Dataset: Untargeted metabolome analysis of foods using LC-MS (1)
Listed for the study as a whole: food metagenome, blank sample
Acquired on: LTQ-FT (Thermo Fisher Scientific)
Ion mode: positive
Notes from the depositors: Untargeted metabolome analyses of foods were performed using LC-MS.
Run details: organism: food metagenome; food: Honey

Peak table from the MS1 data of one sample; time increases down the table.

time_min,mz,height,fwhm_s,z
100.37,454.281,1.4e4,92,-
100.37,964.819,1.2e4,27,1
100.37,422.257,1.2e4,86,-
100.37,336.310,1.2e4,13,-
100.37,628.383,1.0e4,54,-
100.37,761.466,8.9e3,138,-
100.37,266.232,8.5e3,136,-
100.37,644.396,7.8e3,65,-
100.37,1127.619,6.5e3,37,-
100.37,493.294,6.3e3,21,-
100.37,447.216,5.2e3,86,-
100.37,1088.345,5.2e3,22,-
100.37,864.322,5.1e3,29,-
100.37,721.505,5.1e3,62,-
100.37,656.404,5.0e3,27,-
100.37,445.224,4.3e3,32,-
100.41,570.458,2.4e4,35,1
100.41,952.580,1.8e4,121,-
100.41,350.326,1.2e4,15,-
100.41,392.269,8.1e3,27,-
100.41,751.535,7.7e3,58,-
100.41,319.285,7.0e3,13,-
100.41,722.502,5.0e3,34,-
100.41,668.614,4.9e3,16,-
100.41,399.288,4.2e3,32,-
100.45,584.475,1.5e4,40,1
100.45,909.557,1.4e4,139,-
100.45,562.950,1.2e4,26,-
100.45,519.210,1.1e4,48,-
100.45,1120.608,1.1e4,16,-
100.45,747.082,1.1e4,21,-
100.45,441.271,9.5e3,117,-
100.45,459.281,7.8e3,65,-
100.45,527.156,7.6e3,45,-
100.45,1127.639,7.1e3,49,-
100.45,892.550,6.6e3,21,-
100.45,744.455,6.6e3,43,-
100.45,878.555,6.0e3,15,-
100.50,708.513,4.3e4,60,-
100.50,526.431,2.9e4,32,1
100.50,283.263,2.0e4,159,-
100.50,716.438,1.9e4,256,-
100.50,732.451,1.7e4,108,-
100.50,641.568,1.2e4,46,-
100.50,378.249,1.2e4,77,-
100.50,516.970,9.2e3,38,-
100.50,396.259,7.4e3,70,-
100.50,444.299,7.0e3,353,-
100.50,311.221,5.6e3,33,-
100.54,480.426,1.1e4,16,-
100.54,562.070,1.0e4,38,-
100.54,463.400,9.0e3,11,-
100.54,710.513,6.1e3,27,-
100.54,428.249,4.1e3,35,-
100.59,482.406,2.2e4,38,1
100.59,682.487,1.9e4,60,-
100.59,612.643,1.0e4,38,-
100.59,672.524,1.0e4,42,-
100.59,671.548,9.9e3,58,-
100.59,750.198,9.6e3,18,3
100.59,490.267,9.0e3,81,-
100.59,959.670,8.5e3,24,-
100.59,702.538,7.5e3,45,-
100.59,457.353,7.5e3,14,-
100.59,613.690,5.8e3,57,-
100.64,674.462,3.2e4,11,-
100.64,454.249,1.1e4,76,-
100.64,688.431,9.0e3,25,-
100.64,628.393,9.0e3,76,-
100.64,479.314,8.0e3,81,-
100.64,774.608,7.2e3,42,-
100.64,686.437,4.5e3,22,-
100.64,463.236,4.5e3,35,-
100.68,843.092,1.3e4,36,-
100.68,614.738,1.3e4,98,-
100.68,685.525,8.9e3,108,-
100.68,667.516,4.7e3,40,-
100.68,390.265,4.7e3,38,-
100.68,736.532,4.0e3,19,-
100.73,735.512,2.2e4,67,-
100.73,653.525,1.6e4,114,-
100.73,672.414,1.2e4,45,-
100.73,540.448,1.2e4,87,-
100.73,496.419,9.3e3,29,-
100.73,655.543,5.9e3,107,-
100.77,717.451,1.2e4,40,-
100.77,344.315,6.7e3,10,-
100.77,966.826,6.5e3,27,-
100.77,311.224,5.8e3,40,-
100.77,774.515,4.7e3,24,-
100.81,760.465,1.8e4,295,-
100.81,438.379,1.6e4,35,1
100.81,967.427,1.0e4,26,-
100.81,452.395,7.5e3,80,-
100.81,1087.337,7.3e3,28,-
100.81,355.231,6.7e3,46,-
100.81,421.351,6.4e3,16,-
100.81,745.537,5.3e3,10,-
100.81,1076.307,5.2e3,10,-
100.81,666.451,4.2e3,26,-
100.85,436.273,7.4e3,92,-
100.85,994.761,7.3e3,25,-
100.85,431.275,7.1e3,24,-
100.85,284.266,5.1e3,69,-
100.85,614.178,4.7e3,22,-
100.89,301.274,1.2e4,34,-
100.89,673.224,9.4e3,38,-
100.89,959.687,9.2e3,17,-
100.95,563.832,9.0e3,47,-
100.95,498.381,8.8e3,19,-
100.95,408.368,8.3e3,33,-
100.95,377.326,7.0e3,36,-
101.00,481.351,1.9e4,19,-
101.00,422.293,1.4e4,136,-
101.00,673.215,9.0e3,20,-
101.00,392.271,8.2e3,54,-
101.00,805.502,7.3e3,17,-
101.00,392.227,6.0e3,72,-
101.00,671.963,5.8e3,42,-
101.00,1149.311,5.0e3,33,-
101.05,336.326,2.5e4,23,-
101.05,510.357,1.8e4,19,-
101.05,828.471,1.7e4,14,-
101.05,562.951,1.3e4,46,-
101.05,399.286,6.0e3,33,-
101.05,790.513,5.7e3,28,-
101.05,892.554,5.2e3,38,-
101.12,730.570,1.5e4,92,1
101.12,750.198,1.1e4,17,-
101.12,700.427,7.1e3,26,-
101.12,656.404,6.3e3,46,-
101.12,790.500,5.9e3,40,-
101.17,959.660,9.7e3,22,-
101.17,560.318,9.4e3,107,-
101.17,688.424,8.9e3,59,-
101.17,352.320,7.8e3,15,-
101.17,413.300,5.0e3,45,-
101.23,592.548,7.1e4,19,1
101.23,962.241,1.5e4,156,-
101.23,675.750,7.2e3,38,-
101.23,560.756,5.8e3,35,-
101.23,1146.316,4.9e3,45,-
101.29,751.520,4.8e3,20,-
101.29,866.552,4.4e3,26,-
101.34,843.094,1.3e4,36,-
101.34,805.492,8.4e3,51,-
101.34,1148.314,5.7e3,29,-
101.34,364.342,4.8e3,21,-
101.34,250.209,4.3e3,19,-
101.34,731.583,4.1e3,18,-
101.37,747.083,9.6e3,35,-
101.37,476.289,4.3e3,30,-
101.40,1075.303,1.3e4,63,-
101.40,654.524,7.8e3,50,-
101.40,700.436,5.0e3,12,-
101.40,700.569,4.6e3,25,-
101.40,426.233,4.3e3,77,-
101.40,672.543,4.2e3,28,-
101.45,672.415,1.3e4,71,-
101.45,610.567,5.4e3,33,-
101.45,739.573,5.0e3,66,-
101.49,612.643,9.9e3,49,-
101.49,431.275,7.8e3,106,-
101.49,1222.354,7.2e3,17,-
101.49,738.575,6.1e3,40,-
101.53,461.305,1.1e4,148,-
101.53,496.422,8.0e3,104,-
101.53,774.605,6.0e3,24,-
101.53,406.241,4.5e3,16,-
101.58,686.540,1.8e4,104,-
101.58,253.086,9.1e3,162,-
101.58,954.866,7.9e3,62,-
101.58,1076.319,6.7e3,24,-
101.58,1149.327,5.8e3,18,-
101.58,584.368,4.5e3,49,-
101.63,821.507,1.2e4,86,-
101.63,500.396,7.8e3,21,-
101.69,198.185,1.8e4,193,-
101.69,438.380,1.2e4,23,-
101.69,517.716,8.6e3,17,-
101.69,493.298,8.0e3,90,-
101.69,625.483,6.4e3,43,-
101.69,311.222,5.2e3,88,-
101.69,357.248,5.0e3,73,-
101.73,336.326,6.7e4,18,1
101.73,1038.264,5.4e3,16,-
101.73,284.266,4.6e3,54,-
101.76,964.821,1.2e4,21,-
101.76,1148.331,7.4e3,21,-
101.76,489.330,6.9e3,27,-
101.76,377.326,5.5e3,18,-
101.79,642.523,1.4e4,62,-
101.83,592.548,1.0e4,19,-
101.83,615.792,6.2e3,27,-
101.83,669.528,5.1e3,40,-
101.83,376.284,4.6e3,27,-
101.83,1220.334,3.9e3,20,-
101.88,280.263,3.3e4,19,1
101.88,671.547,1.1e4,96,-
101.88,656.398,7.4e3,38,-
101.88,560.759,5.1e3,13,-
101.88,644.396,4.9e3,44,-
101.88,436.308,4.8e3,23,-
101.93,700.431,7.4e3,35,-
101.93,463.267,5.1e3,20,-
101.98,750.203,1.1e4,134,-
101.98,561.190,8.5e3,18,-
101.98,1120.590,8.4e3,41,-
101.98,717.457,8.2e3,17,-
101.98,673.219,8.0e3,203,-
101.98,1146.335,7.2e3,26,-
101.98,410.239,6.1e3,74,-
101.98,627.212,4.9e3,21,-
101.98,955.848,4.1e3,14,-
102.01,667.511,6.2e3,27,-
102.01,540.450,6.0e3,32,-
102.01,654.514,5.7e3,34,-
102.03,1073.313,2.9e4,103,1
102.03,965.817,1.3e4,104,-
102.03,1077.320,6.5e3,29,-
102.03,519.211,5.0e3,8,-
102.03,774.592,4.0e3,16,-
102.06,628.388,8.4e3,51,-
102.06,675.751,5.7e3,18,-
102.06,593.153,4.7e3,21,-
102.06,459.280,4.3e3,35,-
102.09,639.556,7.1e4,88,1
102.09,1089.327,1.2e4,49,-
102.09,1148.315,7.9e3,19,-
102.09,562.069,7.3e3,65,-
102.09,892.551,6.9e3,33,-
102.09,599.496,5.4e3,47,-
102.12,740.286,1.2e4,7,-
102.12,748.517,7.2e3,13,-
102.12,522.207,4.1e3,18,-
102.14,951.841,2.4e4,89,1
102.14,952.576,1.3e4,31,-
102.14,967.414,9.6e3,31,-
102.14,490.269,5.5e3,13,-
102.14,413.302,5.1e3,76,-
102.14,357.246,4.9e3,61,-
102.14,392.228,4.3e3,44,-
102.14,520.333,4.1e3,10,-
102.18,1076.318,1.0e4,24,-
102.18,706.582,7.5e3,122,-
102.18,996.621,6.1e3,19,-
102.18,1223.359,5.5e3,24,-
102.18,672.536,5.1e3,38,-
102.18,790.504,5.0e3,33,-
102.21,1076.299,1.1e4,48,-
102.21,1037.272,9.4e3,61,-
102.21,738.578,7.3e3,35,-
102.21,610.561,4.5e3,31,-
102.21,428.249,4.2e3,31,-
102.24,598.489,1.3e4,81,-
102.24,843.091,1.2e4,22,-
102.24,954.859,1.1e4,65,-
102.24,966.813,9.1e3,69,1
102.24,687.547,5.6e3,35,-
102.24,560.751,4.4e3,9,-
102.27,1075.314,1.9e4,101,-
102.27,967.428,9.4e3,24,-
102.27,788.609,8.1e3,44,-
102.27,909.548,8.0e3,36,-
102.27,479.316,7.8e3,121,-
102.27,429.319,5.9e3,50,-
102.27,268.272,4.4e3,34,-
102.27,494.295,4.3e3,17,-
102.27,706.389,4.1e3,24,-
102.27,409.281,4.1e3,48,-
102.31,666.603,6.7e4,150,1
102.31,554.176,3.3e4,14,1
102.31,471.348,3.0e4,15,1
102.31,519.138,3.0e4,16,1
102.31,614.738,1.2e4,73,-
102.31,562.950,1.1e4,35,-
102.31,954.849,1.1e4,38,1
102.31,561.194,8.3e3,52,-
102.31,805.498,8.2e3,171,-
102.31,717.455,8.1e3,32,-
102.31,748.532,7.5e3,21,-
102.31,733.501,6.7e3,15,-
102.31,953.583,6.7e3,45,-
102.31,1091.315,5.8e3,17,-
102.31,435.394,5.3e3,13,-
102.31,594.151,5.1e3,34,-
102.31,612.372,4.8e3,79,-
102.31,510.441,3.9e3,26,-
102.36,643.587,5.0e4,138,1
102.36,1072.312,2.9e4,94,-
102.36,607.256,2.7e4,13,1
102.36,1146.321,7.1e3,26,-
102.36,558.313,5.3e3,15,-
102.36,1013.866,4.3e3,26,-
102.41,654.581,1.4e4,156,-
102.41,1039.263,8.1e3,48,-
102.41,1236.384,5.9e3,26,-
102.41,1077.303,5.8e3,22,-
102.41,774.490,4.9e3,11,-
102.41,430.317,4.4e3,34,-
102.46,1088.326,2.6e4,100,-
102.46,593.160,7.7e3,46,-
102.46,777.482,7.5e3,47,-
102.46,730.565,7.1e3,24,-
102.46,686.430,6.5e3,33,-
102.46,677.019,5.5e3,13,-
102.49,937.862,1.1e4,61,1
102.49,517.715,9.7e3,83,-
102.49,788.619,5.6e3,43,-
102.49,846.057,4.9e3,8,-
102.52,267.268,1.9e4,145,-
102.52,1090.321,1.1e4,61,-
102.52,519.211,5.2e3,29,-
102.55,452.395,6.8e3,18,-
102.55,758.596,5.9e3,44,-
102.59,1038.271,8.9e3,54,-
102.59,959.661,8.3e3,24,-
102.59,408.369,7.8e3,19,-
102.59,653.502,6.4e3,22,-
102.59,996.592,5.3e3,18,-
102.59,394.355,4.2e3,16,-
102.63,678.255,2.4e4,17,1
102.63,642.527,1.1e4,38,-
102.63,554.463,9.9e3,75,-
102.63,672.416,9.7e3,122,-
102.63,454.286,7.7e3,28,-
102.63,1234.346,6.2e3,24,-
102.63,1220.369,5.6e3,24,-
102.71,849.529,7.3e3,31,-
102.71,1040.279,6.9e3,46,-
102.76,352.321,5.2e4,19,1
102.76,383.363,2.4e4,21,1
102.76,744.585,1.2e4,103,-
102.76,1148.319,8.1e3,34,-
102.81,1086.326,2.6e4,111,1
102.81,1147.332,8.0e3,20,1
102.81,645.588,7.1e3,38,-
102.81,717.438,6.4e3,17,-
102.81,714.578,6.2e3,24,-
102.81,730.453,5.9e3,27,-
102.81,738.569,5.9e3,29,-
102.81,1122.346,5.8e3,27,-
102.81,558.316,4.0e3,13,-
102.86,1090.334,9.8e3,65,-
102.86,745.575,8.2e3,22,-
102.90,377.229,5.7e4,15,1
102.90,909.561,7.6e3,30,-
102.90,746.473,6.2e3,66,-
102.94,1236.359,1.0e4,25,-
102.94,638.215,6.6e3,36,-
102.94,878.556,5.5e3,46,-
102.94,584.478,5.5e3,52,-
102.94,399.287,4.5e3,54,-
102.94,598.384,4.0e3,35,-
102.97,653.579,2.1e4,175,-
102.97,1089.323,1.6e4,74,-
102.97,701.561,8.4e3,27,-
102.97,1221.342,6.8e3,23,1
103.00,776.475,9.8e3,120,-
103.04,967.411,7.8e3,35,-
103.04,1124.121,7.6e3,18,-
103.04,821.515,6.4e3,13,-
103.08,628.197,8.8e3,65,-
103.08,1220.343,8.5e3,20,-
103.08,612.643,8.2e3,60,-
103.08,1037.259,5.4e3,10,-
103.08,922.575,4.8e3,14,-
103.08,594.158,4.7e3,13,-
103.08,519.210,4.7e3,28,-
103.10,461.301,5.7e3,13,-
103.10,966.612,4.0e3,20,-
103.13,748.645,6.7e3,16,-
103.13,472.260,5.5e3,36,-
103.13,510.435,5.5e3,59,-
103.13,1309.375,5.4e3,9,-
103.13,678.262,4.9e3,11,-
103.13,695.493,4.8e3,18,-
103.13,745.594,4.1e3,30,-
103.16,700.559,1.3e4,108,-
103.16,1090.311,8.0e3,14,-
103.16,440.303,6.9e3,127,-
103.16,761.461,6.7e3,18,-
103.16,788.609,6.0e3,29,-
103.16,862.533,4.7e3,28,-
103.16,542.316,4.0e3,10,-
103.19,1161.346,1.1e4,67,-
103.19,392.266,9.1e3,193,-
103.19,409.202,8.5e3,14,-
103.19,389.361,5.2e3,9,-
103.23,730.453,6.3e3,16,-
103.23,702.447,5.9e3,118,-
103.27,568.477,6.0e3,51,-
103.27,562.070,5.5e3,59,-
103.27,695.503,4.9e3,14,-
103.27,708.445,4.1e3,12,-
103.30,1223.337,5.8e3,32,-
103.30,852.254,5.8e3,20,-
103.30,966.591,4.7e3,24,-
103.30,879.547,4.5e3,35,-
103.30,656.405,4.5e3,43,-
